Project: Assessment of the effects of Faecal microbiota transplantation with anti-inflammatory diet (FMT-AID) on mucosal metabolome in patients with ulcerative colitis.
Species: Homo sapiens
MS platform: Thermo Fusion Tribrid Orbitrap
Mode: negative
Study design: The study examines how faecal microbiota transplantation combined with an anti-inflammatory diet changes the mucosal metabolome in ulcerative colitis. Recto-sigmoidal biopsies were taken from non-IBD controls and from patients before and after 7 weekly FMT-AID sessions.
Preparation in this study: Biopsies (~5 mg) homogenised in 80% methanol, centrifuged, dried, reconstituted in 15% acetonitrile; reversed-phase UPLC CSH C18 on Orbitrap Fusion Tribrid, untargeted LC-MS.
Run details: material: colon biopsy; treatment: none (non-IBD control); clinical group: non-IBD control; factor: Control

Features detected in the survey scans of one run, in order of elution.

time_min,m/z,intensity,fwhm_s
2.97,157.0868,1.3e4,59
3.00,152.9861,6.5e4,79
3.00,194.9056,3.6e4,49
3.00,611.1746,3.1e4,33
3.00,367.0996,1.5e4,30
3.03,161.0453,1.1e5,24
3.03,105.0192,1.0e5,105
3.03,88.9879,4.9e4,91
3.03,732.0449,3.7e4,40
3.03,142.9960,3.2e4,96
3.03,352.1140,2.9e4,71
3.03,611.1689,2.3e4,40
3.03,536.0696,1.4e4,57
3.06,709.1239,3.7e4,40
3.06,687.0469,3.0e4,35
3.06,304.0612,1.9e4,35
3.06,191.9361,1.3e4,78
3.09,303.0836,8.6e4,42
3.09,667.0658,3.6e4,40
3.09,68.0164,2.7e4,33
3.12,664.0571,2.1e5,40
3.12,67.9050,1.2e5,38
3.12,67.9056,4.9e4,40
3.12,711.0711,4.3e4,38
3.12,449.0267,3.7e4,63
3.12,677.0916,3.5e4,43
3.12,611.1159,2.9e4,31
3.12,322.0717,2.6e4,35
3.12,659.5836,2.2e4,21
3.12,486.0847,2.0e4,64
3.12,240.9029,2.0e4,89
3.12,232.0039,1.8e4,9
3.12,671.0743,1.7e4,35
3.12,213.8797,1.7e4,57
3.12,755.0349,1.4e4,21
3.12,350.0969,1.3e4,28
3.12,782.0276,1.3e4,12
3.15,418.0972,1.2e5,69
3.15,614.1435,6.6e4,40
3.15,649.0919,6.2e4,31
3.15,637.6014,4.6e4,30
3.15,199.0723,2.9e4,21
3.15,70.3474,2.4e4,33
3.15,130.9363,2.0e4,92
3.15,733.0515,1.9e4,36
3.15,177.9029,1.8e4,59
3.18,655.1096,1.8e5,40
3.18,207.0510,3.8e4,165
3.18,731.1061,2.1e4,40
3.18,100.0039,1.7e4,114
3.18,689.0469,1.5e4,31
3.21,275.0176,8.5e4,140
3.21,173.4687,4.7e4,35
3.21,648.5926,3.6e4,31
3.21,174.9262,2.2e4,96
3.21,662.0623,1.6e4,23
3.23,198.9362,4.7e4,97
3.23,700.0338,1.6e4,33
3.23,161.9255,1.4e4,71
3.26,237.0880,4.7e4,31
3.26,231.8632,1.3e4,30
3.26,176.0351,1.2e4,78
3.26,283.9138,1.2e4,24
3.29,160.8925,3.3e4,108
3.29,291.8837,1.5e4,30
3.29,84.0089,1.2e4,63
3.32,159.8937,3.2e4,105
3.32,315.8334,2.7e4,89
3.32,285.0730,2.6e4,43
3.32,219.9311,2.6e4,96
3.32,143.9351,1.9e4,106
3.32,325.0655,1.6e4,30
3.32,361.8725,1.3e4,54
3.32,178.9488,1.3e4,70
3.35,123.9463,5.8e4,103
3.35,163.9412,4.8e4,97
3.35,161.8939,1.8e4,103
3.35,327.8594,1.2e4,26
3.38,227.0674,3.3e4,14
3.38,173.0068,1.8e4,110
3.38,233.1548,1.3e4,33
3.38,368.0616,1.2e4,37
3.41,144.0664,9.0e4,21
3.41,273.0730,6.2e4,14
3.41,164.9473,3.4e4,97
3.41,339.9925,3.0e4,114
3.41,231.8713,2.9e4,89
3.41,325.8624,2.7e4,89
3.41,246.8865,2.2e4,110
3.41,289.8857,1.9e4,89
3.41,263.0442,1.8e4,9
3.41,290.0632,1.7e4,7
3.41,297.8274,1.3e4,54
3.41,440.9768,1.3e4,17
3.41,149.0646,1.3e4,92
3.44,192.9287,9.6e4,96
3.44,360.9711,5.9e4,99
3.44,146.9611,2.7e4,97
3.44,148.8793,2.0e4,37
3.44,378.9189,1.7e4,52
